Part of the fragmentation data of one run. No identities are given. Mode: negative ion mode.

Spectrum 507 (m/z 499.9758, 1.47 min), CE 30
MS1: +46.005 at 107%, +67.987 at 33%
strong (>30%): 78.9573 176.9344 312.9518 445.9893 464.0006
medium (5-30%): 115.0027 133.0134 158.9247 180.9062 211.0019 212.9548 256.9442 274.9579 294.9388 323.0297 344.0419 362.0483 464.9981

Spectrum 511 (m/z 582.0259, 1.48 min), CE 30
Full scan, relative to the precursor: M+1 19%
strong (>30%): 312.9475 346.0542 426.0239 429.9958 448.0069
medium (5-30%): 69.9366 78.9572 133.0134 134.0466 158.9242 198.9159 211.0022 294.9388 328.0439 408.0091 449.0066 485.9886 507.9644

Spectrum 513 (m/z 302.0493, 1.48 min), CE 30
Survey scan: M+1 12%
strong (>30%): 133.0134
medium (5-30%): 78.9573 96.9682 115.0026
weak (<5%): 71.0123 92.9267 110.0234 134.0158 146.0443 242.0813

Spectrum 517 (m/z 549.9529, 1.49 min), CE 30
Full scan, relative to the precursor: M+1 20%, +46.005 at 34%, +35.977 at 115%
strong (>30%): 78.9573 429.9957
medium (5-30%): 134.0467 211.0025 294.9393 312.9525 328.0435 346.0542 414.8950 430.9969 448.0067 531.9442
weak (<5%): 96.9683 180.9068 282.8560 300.8689 350.0387 396.8905

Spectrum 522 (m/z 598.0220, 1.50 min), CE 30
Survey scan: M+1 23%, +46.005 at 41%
strong (>30%): 70.0777 158.9247 312.9526 445.9905 463.9998
medium (5-30%): 69.0873 78.9574 96.9683 167.9930 180.9045 188.9107 295.8924 344.0418 589.0032

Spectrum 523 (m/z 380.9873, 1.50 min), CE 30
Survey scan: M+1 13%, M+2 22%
strong (>30%): 78.9573 96.9682 302.0052 323.0296
medium (5-30%): 111.0186 146.0438 211.0022 280.0208 324.0341 345.0114
weak (<5%): 92.9267 138.9791 164.0350 190.9715 204.0034 212.9547 229.9827 244.8994

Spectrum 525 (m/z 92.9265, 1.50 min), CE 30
strong (>30%): 92.9267
weak (<5%): 55.8303 60.5065 64.3500 72.9290 78.2836

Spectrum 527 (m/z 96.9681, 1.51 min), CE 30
strong (>30%): 78.9574
weak (<5%): 79.9556

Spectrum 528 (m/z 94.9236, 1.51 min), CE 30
strong (>30%): 94.9236
medium (5-30%): 69.8164
weak (<5%): 81.6811 83.6572

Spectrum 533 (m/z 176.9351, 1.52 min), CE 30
strong (>30%): 78.9574 158.9247 176.9347
weak (<5%): 101.0037

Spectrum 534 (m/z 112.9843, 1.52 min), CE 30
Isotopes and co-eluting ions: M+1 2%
strong (>30%): 68.9943
weak (<5%): 68.0490 111.1518 112.9848

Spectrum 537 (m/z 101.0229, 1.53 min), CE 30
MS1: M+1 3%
strong (>30%): 101.0227
medium (5-30%): 56.9077 57.0333 59.0125 66.8968 73.0277

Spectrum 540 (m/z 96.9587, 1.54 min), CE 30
strong (>30%): 78.9574 96.9584
weak (<5%): 79.9556

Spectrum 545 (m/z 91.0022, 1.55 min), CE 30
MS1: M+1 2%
strong (>30%): 56.0537 66.7548 71.2644 72.9916

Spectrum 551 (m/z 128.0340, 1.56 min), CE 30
strong (>30%): 52.1600 70.3422 76.1044 128.0344
medium (5-30%): 58.8648 69.3249 70.9703 75.6524

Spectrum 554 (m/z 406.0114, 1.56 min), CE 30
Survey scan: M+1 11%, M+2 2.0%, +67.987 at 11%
strong (>30%): 78.9574 346.0542
medium (5-30%): 96.9683 134.0466 211.0022 347.0577 348.0594
weak (<5%): 150.9791 368.0399

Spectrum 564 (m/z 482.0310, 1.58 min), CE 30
strong (>30%): 78.9573 158.9247 346.0538
medium (5-30%): 96.9684 134.0464 176.9348 211.0022 228.9507 238.8908 272.9569 368.0410 383.9982 384.9843 402.0088 402.9958
weak (<5%): 174.9798 232.9824 347.0576

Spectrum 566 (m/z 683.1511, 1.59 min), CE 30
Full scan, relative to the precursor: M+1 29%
strong (>30%): 78.9573 346.0536
medium (5-30%): 96.9682 272.0874 306.0778 347.0576
weak (<5%): 128.0344 134.0452 150.9788 158.9247 176.9346 211.0022 254.0775 505.9949

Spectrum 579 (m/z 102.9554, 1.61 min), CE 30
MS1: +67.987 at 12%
strong (>30%): 60.0815 63.1913 72.9278 93.5629

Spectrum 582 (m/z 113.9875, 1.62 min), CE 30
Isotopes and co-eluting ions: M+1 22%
strong (>30%): 68.9943
weak (<5%): 69.9977

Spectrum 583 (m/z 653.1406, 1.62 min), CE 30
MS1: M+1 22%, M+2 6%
strong (>30%): 78.9574 346.0541
medium (5-30%): 96.9683 211.0019 306.0784 347.0579
weak (<5%): 128.0344 134.0461 143.0447 150.9790 254.0766 272.0880

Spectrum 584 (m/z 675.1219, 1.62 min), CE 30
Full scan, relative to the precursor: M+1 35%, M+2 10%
strong (>30%): 328.0607
medium (5-30%): 78.9575 253.0284 294.0712 306.0785 329.0619 346.0536
weak (<5%): 70.0210 96.9683 128.0348 143.0446 160.0058 167.0429 207.0383 238.0811 250.0810 272.0874 310.0481

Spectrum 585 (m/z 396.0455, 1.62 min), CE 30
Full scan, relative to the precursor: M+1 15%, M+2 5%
strong (>30%): 304.0520 328.0605 350.0388
medium (5-30%): 128.0344 160.0057 167.0429 181.9892 199.0146 230.9517 238.0803 250.0803 253.0244 294.0714 316.0522 329.0607
weak (<5%): 145.0600 181.0592 207.0383

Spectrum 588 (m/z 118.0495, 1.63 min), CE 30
strong (>30%): 69.5563
medium (5-30%): 65.2075 72.0080 74.0234 97.7226 100.8065

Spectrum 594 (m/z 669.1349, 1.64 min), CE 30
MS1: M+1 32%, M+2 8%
strong (>30%): 78.9574 362.0480
medium (5-30%): 211.0021 363.0564
weak (<5%): 96.9683 221.0547 285.0161 294.0714 360.0507

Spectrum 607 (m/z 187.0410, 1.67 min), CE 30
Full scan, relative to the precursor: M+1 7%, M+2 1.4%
strong (>30%): 187.0407
medium (5-30%): 115.0191
weak (<5%): 71.0122 96.9683 114.0229

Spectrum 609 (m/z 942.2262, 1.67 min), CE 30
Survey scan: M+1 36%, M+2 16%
strong (>30%): 328.0607
medium (5-30%): 306.0785 329.0605
weak (<5%): 253.0282 294.0712

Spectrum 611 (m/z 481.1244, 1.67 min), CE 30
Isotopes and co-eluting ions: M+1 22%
strong (>30%): 128.0342 143.0441 158.9248 272.0862 306.0783 383.9991
medium (5-30%): 145.0616 146.0443 160.0058 174.0396 176.9346 179.0450 210.0865 238.8942 254.0775 272.9579 402.0094 404.9613

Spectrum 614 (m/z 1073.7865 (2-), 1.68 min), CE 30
strong (>30%): 306.0785
medium (5-30%): 254.0775 272.0875 288.0664 307.0820
weak (<5%): 160.0062 177.0336 179.0451 210.0893

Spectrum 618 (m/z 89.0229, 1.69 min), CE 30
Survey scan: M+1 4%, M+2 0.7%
strong (>30%): 89.0233
weak (<5%): 55.0515 71.0123 87.0075

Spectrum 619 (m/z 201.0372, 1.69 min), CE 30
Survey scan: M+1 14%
strong (>30%): 89.0233
weak (<5%): 201.0373

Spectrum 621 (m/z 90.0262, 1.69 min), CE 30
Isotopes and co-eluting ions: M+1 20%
strong (>30%): 71.0123 90.0259
medium (5-30%): 87.0074

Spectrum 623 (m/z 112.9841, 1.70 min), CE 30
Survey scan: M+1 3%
strong (>30%): 68.9943
weak (<5%): 112.9848

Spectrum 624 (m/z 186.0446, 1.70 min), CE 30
strong (>30%): 115.0191 186.0450
medium (5-30%): 114.0228
weak (<5%): 71.0124 96.9683

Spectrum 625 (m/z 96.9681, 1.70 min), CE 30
strong (>30%): 78.9574
weak (<5%): 79.9563

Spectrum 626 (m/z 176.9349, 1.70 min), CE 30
strong (>30%): 78.9574 158.9247 176.9346
weak (<5%): 88.0388 143.0444

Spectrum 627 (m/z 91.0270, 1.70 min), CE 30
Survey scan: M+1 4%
strong (>30%): 91.0275
medium (5-30%): 72.0155
weak (<5%): 56.9508 65.8997 73.0165 88.0106 89.0113

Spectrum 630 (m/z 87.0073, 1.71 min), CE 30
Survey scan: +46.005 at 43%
strong (>30%): 87.0074
medium (5-30%): 54.3216 54.7890 64.8617 74.4858

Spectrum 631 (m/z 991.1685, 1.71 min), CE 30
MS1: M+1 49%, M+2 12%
strong (>30%): 306.0787 328.0474 448.0072 540.0543
medium (5-30%): 78.9573 128.0349 143.0448 254.0763 272.0880 272.9586 312.9477 346.0545 408.0081 426.0243 429.9955 449.0079 490.0158 562.0354

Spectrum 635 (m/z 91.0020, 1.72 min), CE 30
strong (>30%): 64.9292 81.0463 89.0113

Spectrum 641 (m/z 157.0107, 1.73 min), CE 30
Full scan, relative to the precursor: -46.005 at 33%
strong (>30%): 89.0233
weak (<5%): 90.0266

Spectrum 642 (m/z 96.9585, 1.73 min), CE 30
strong (>30%): 78.9574 96.9584
weak (<5%): 79.9556

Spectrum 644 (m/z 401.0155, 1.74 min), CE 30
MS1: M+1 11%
strong (>30%): 78.9574 158.9247 256.9637 274.9751
medium (5-30%): 96.9683 125.0349 176.9948 383.0085 401.0169
weak (<5%): 303.0394 328.0608

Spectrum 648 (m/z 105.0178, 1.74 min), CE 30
strong (>30%): 72.9916 105.0178
medium (5-30%): 59.0125 75.0074
weak (<5%): 55.9341

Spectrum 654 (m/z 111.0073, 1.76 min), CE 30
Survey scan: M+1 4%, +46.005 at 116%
strong (>30%): 67.0174 111.0075
medium (5-30%): 92.1012
weak (<5%): 69.0993

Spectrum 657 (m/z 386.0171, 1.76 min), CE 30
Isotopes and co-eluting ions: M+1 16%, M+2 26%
strong (>30%): 328.0606
medium (5-30%): 167.0204 181.9871 238.0803 250.0803 253.0244 294.0731 304.0536 329.0607 350.0377
weak (<5%): 78.9574 128.0331 160.0058 181.0592 199.0144 207.0383 316.0524 367.0056

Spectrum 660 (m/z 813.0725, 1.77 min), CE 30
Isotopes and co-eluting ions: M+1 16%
strong (>30%): 158.9247 408.0137 505.9942
medium (5-30%): 62.8997 131.0792 145.8553 176.9346 312.2135 413.7833 426.0238 626.7659 640.6708

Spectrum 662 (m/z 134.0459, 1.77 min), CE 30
strong (>30%): 134.0466
medium (5-30%): 75.0074 107.0350
weak (<5%): 105.9364

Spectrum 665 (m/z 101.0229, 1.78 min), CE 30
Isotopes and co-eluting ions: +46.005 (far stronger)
strong (>30%): 51.7688 57.0333 64.8484 75.3338

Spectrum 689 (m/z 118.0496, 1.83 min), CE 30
strong (>30%): 72.0074 74.0234 84.9427

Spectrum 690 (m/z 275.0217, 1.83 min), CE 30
strong (>30%): 111.0073
medium (5-30%): 78.9574 170.9603 173.0076 176.9338 191.0191 217.0814 231.8632 275.0227
weak (<5%): 75.0074 85.0824 127.8272 154.9275 247.8595

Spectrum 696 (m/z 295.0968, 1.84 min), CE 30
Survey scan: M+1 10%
strong (>30%): 96.9684 124.0056 195.0434
medium (5-30%): 78.9575 111.0075 295.0975
weak (<5%): 64.9863 79.9557 177.8579 221.0547

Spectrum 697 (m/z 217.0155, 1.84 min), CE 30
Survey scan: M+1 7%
strong (>30%): 111.0075 217.0147
medium (5-30%): 112.0106
weak (<5%): 96.9684 101.0708 129.0184 154.9970 199.0735

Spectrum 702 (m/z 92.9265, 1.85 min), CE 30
strong (>30%): 92.9267
medium (5-30%): 71.5374 84.3297

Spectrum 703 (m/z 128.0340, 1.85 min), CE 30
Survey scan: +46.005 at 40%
strong (>30%): 72.1391 116.5923 128.0344
medium (5-30%): 110.8512

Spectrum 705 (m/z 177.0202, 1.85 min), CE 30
strong (>30%): 78.9574 158.9247
medium (5-30%): 101.0036
weak (<5%): 146.0258

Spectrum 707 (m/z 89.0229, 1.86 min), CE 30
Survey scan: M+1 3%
strong (>30%): 89.0233
weak (<5%): 69.0753 71.0123 87.0075

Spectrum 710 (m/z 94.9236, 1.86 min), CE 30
strong (>30%): 94.9236
medium (5-30%): 52.2641 71.2524

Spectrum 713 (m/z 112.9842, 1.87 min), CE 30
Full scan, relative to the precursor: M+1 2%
strong (>30%): 68.9943
medium (5-30%): 112.9848
weak (<5%): 53.8290 55.2026 72.5442 85.0929

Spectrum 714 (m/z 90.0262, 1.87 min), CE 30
strong (>30%): 71.0123 90.0267
medium (5-30%): 69.9335 72.9916 87.0073

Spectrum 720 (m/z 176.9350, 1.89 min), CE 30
strong (>30%): 78.9574 158.9247 176.9346
medium (5-30%): 101.0036
weak (<5%): 133.0291 146.0259 175.0040

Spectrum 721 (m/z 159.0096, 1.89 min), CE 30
strong (>30%): 159.0103
medium (5-30%): 78.9575 101.0035
weak (<5%): 54.0526 58.9978 61.9867 75.0074 84.0220 85.9185 97.0281 100.0078 115.0190 130.9824

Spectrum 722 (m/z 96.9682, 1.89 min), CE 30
strong (>30%): 78.9574
weak (<5%): 79.9557

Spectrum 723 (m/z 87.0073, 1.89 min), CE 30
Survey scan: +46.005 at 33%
strong (>30%): 87.0074
medium (5-30%): 72.9313 84.8381

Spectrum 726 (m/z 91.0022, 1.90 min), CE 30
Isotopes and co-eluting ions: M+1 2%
strong (>30%): 69.8712
medium (5-30%): 75.6561 80.1275

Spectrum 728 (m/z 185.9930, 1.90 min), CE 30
strong (>30%): 128.0344
medium (5-30%): 185.9944
weak (<5%): 129.0381

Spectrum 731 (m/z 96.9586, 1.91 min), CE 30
strong (>30%): 78.9574 96.9584
weak (<5%): 79.9557

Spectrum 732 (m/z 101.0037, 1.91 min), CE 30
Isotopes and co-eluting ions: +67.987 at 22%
strong (>30%): 70.5857 101.0036
medium (5-30%): 52.8656 55.3566 69.8701 73.0277 88.2972 89.3629

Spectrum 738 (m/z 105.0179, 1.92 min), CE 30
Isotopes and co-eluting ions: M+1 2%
strong (>30%): 72.9917 105.0179
medium (5-30%): 59.0125 69.9097 75.0074

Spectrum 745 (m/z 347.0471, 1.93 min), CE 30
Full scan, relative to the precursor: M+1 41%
strong (>30%): 128.0342
medium (5-30%): 78.9573 96.9683 200.0561 217.9301 279.0592
weak (<5%): 129.0379 196.0234 280.0613

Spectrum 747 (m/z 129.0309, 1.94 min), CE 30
strong (>30%): 51.5206 63.5900 72.1362 79.3414 80.3040 115.5733

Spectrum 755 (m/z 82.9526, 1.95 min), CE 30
strong (>30%): 82.9526
medium (5-30%): 66.9581
weak (<5%): 69.9205

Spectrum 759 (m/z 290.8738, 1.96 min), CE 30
strong (>30%): 128.0344 200.0569
medium (5-30%): 129.0380 162.8380 170.0458 201.0593
weak (<5%): 101.0228 212.0559 230.0655

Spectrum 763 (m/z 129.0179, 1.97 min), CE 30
strong (>30%): 57.0084 84.1017 115.1420 116.0201

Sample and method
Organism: Homo sapiens
MS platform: Agilent 6545 QTOF
This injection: material: breast cancer cells; genotype: control (empty vector); extract: 80% methanol; strain: MDA-MB-231; chromatography: Reversed phase; Agilent InfityLab Poroshell 120 SB-C18 (100 x 2.1mm, 2.7um)
Data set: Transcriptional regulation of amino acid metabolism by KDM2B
